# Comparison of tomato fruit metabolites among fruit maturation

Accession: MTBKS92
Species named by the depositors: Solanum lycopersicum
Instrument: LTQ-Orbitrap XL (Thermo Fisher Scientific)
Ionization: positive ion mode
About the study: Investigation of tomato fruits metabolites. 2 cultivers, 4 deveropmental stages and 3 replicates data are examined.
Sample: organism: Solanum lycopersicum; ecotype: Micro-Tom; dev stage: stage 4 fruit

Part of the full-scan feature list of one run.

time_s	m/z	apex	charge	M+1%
5398	663.454	7.1e4	1	43
5400	562.540	4.3e4	1	35
5466	998.289	4.1e4	1	81
5500	235.184	7.2e4	-	-
5527	786.601	7.6e4	-	-
5543	144.982	1.5e5	-	-
5547	684.203	3.4e5	1	50
5616	235.185	5.7e4	-	-
5686	144.982	1.6e5	-	-
5789	144.982	1.6e5	-	-
5860	1123.678	2.3e5	1	63
5862	144.982	1.5e5	-	-
5862	1139.652	7.7e4	1	72
5864	758.222	1.5e5	1	52
5870	111.020	2.8e5	-	-
5870	139.987	2.1e5	-	-
5870	141.983	8.2e4	-	-
5872	445.222	1.9e5	2	45
5872	141.958	1.4e5	-	-
5872	889.437	1.4e5	-	-
5872	354.932	1.1e5	1	22
5872	833.518	1.0e5	1	48
5872	446.220	9.1e4	-	-
5872	137.964	7.6e4	-	-
5872	302.898	6.3e4	-	-
5872	494.812	5.7e4	-	-
5872	760.586	4.0e4	1	50
5873	143.959	3.5e5	-	-
5873	111.522	2.9e5	-	-
5873	165.991	2.5e5	-	-
5873	100.510	2.3e5	-	-
5873	142.991	2.0e5	1	6
5873	207.018	2.0e5	-	-
5873	291.890	1.9e5	-	-
5873	289.889	1.9e5	-	-
5873	113.017	1.8e5	-	-
5873	115.964	1.8e5	-	-
5873	573.488	1.7e5	1	41
5873	102.034	1.6e5	-	-
5873	156.991	1.6e5	-	-
5873	124.964	1.5e5	-	-
5873	143.981	1.3e5	-	-
5873	145.954	1.3e5	-	-
5873	125.972	1.3e5	-	-
5873	181.988	1.2e5	-	-
5873	140.962	1.2e5	-	-
5873	178.991	1.1e5	-	-
5873	188.979	1.0e5	-	-
5873	167.986	1.0e5	-	-
5873	100.957	9.3e4	-	-
5873	579.311	8.6e4	2	68
5873	112.520	8.5e4	-	-
5873	138.980	7.9e4	-	-
5873	117.960	7.6e4	-	-
5873	209.013	7.1e4	-	-
5873	313.905	7.0e4	1	20
5873	126.960	6.8e4	-	-
5873	412.777	6.4e4	-	-
5873	158.986	6.4e4	-	-
5873	174.957	5.2e4	-	-
5873	112.518	5.0e4	-	-
5873	127.968	4.8e4	-	-
5873	181.014	4.6e4	-	-
5873	559.253	4.5e4	3	88
5873	142.987	4.0e4	-	-
5873	114.017	4.0e4	-	-
5875	163.991	3.1e5	-	-
5875	251.939	1.4e5	-	-
5875	182.962	1.3e5	-	-
5875	271.916	1.2e5	-	-
5875	201.976	6.8e4	-	-
5875	253.935	6.4e4	-	-
5875	291.885	6.0e4	-	-
5875	570.325	5.0e4	2	55
5875	235.962	4.8e4	-	-
5875	165.983	4.5e4	-	-
5875	205.017	4.0e4	-	-
5875	444.222	3.9e4	2	65
5876	138.995	2.5e5	1	4
5876	223.988	2.4e5	1	7
5876	122.964	2.2e5	-	-
5876	287.889	1.9e5	-	-
5876	195.993	1.6e5	-	-
5876	540.612	1.2e5	1	14
5876	154.967	8.9e4	-	-
5876	300.897	5.9e4	-	-
5876	233.967	5.9e4	-	-
5876	110.008	5.9e4	-	-
5876	110.522	4.2e4	-	-
5876	119.014	4.2e4	-	-
5876	249.944	4.0e4	-	-
5878	169.977	1.0e5	-	-
5878	128.951	9.2e4	-	-
5878	578.813	5.3e4	-	-
5878	545.944	4.9e4	-	-
5878	558.920	4.7e4	-	-
5878	140.951	4.4e4	-	-
5879	172.956	2.4e5	-	-
5879	249.939	1.7e5	1	6
5879	174.953	6.9e4	-	-
5879	275.938	5.4e4	-	-
5881	173.030	2.8e5	-	-
5881	192.061	1.5e5	1	9
5881	199.975	8.1e4	-	-
5881	605.249	5.1e4	-	-
5883	540.947	8.0e4	-	-
5883	534.937	4.0e4	3	81
5883	110.522	3.9e4	-	-
5886	147.971	4.8e4	-	-
5886	546.278	4.0e4	1	28
5888	150.014	1.9e5	-	-
5890	104.009	6.1e4	-	-
5890	419.191	5.7e4	2	42
5891	145.035	1.6e5	-	-
5891	199.029	1.5e5	1	10
5891	608.268	1.1e5	-	-
5891	558.585	5.7e4	-	-
5893	578.311	6.2e4	-	-
5893	419.442	5.7e4	-	-
5895	111.968	4.1e4	-	-
5899	122.019	6.1e4	-	-
5909	247.943	1.3e5	-	-
5914	163.046	3.9e4	-	-
5916	258.886	4.1e4	-	-
5941	235.184	5.7e4	-	-
5945	199.013	6.9e4	-	-
5950	235.176	5.2e4	-	-
5967	235.185	4.6e4	-	-
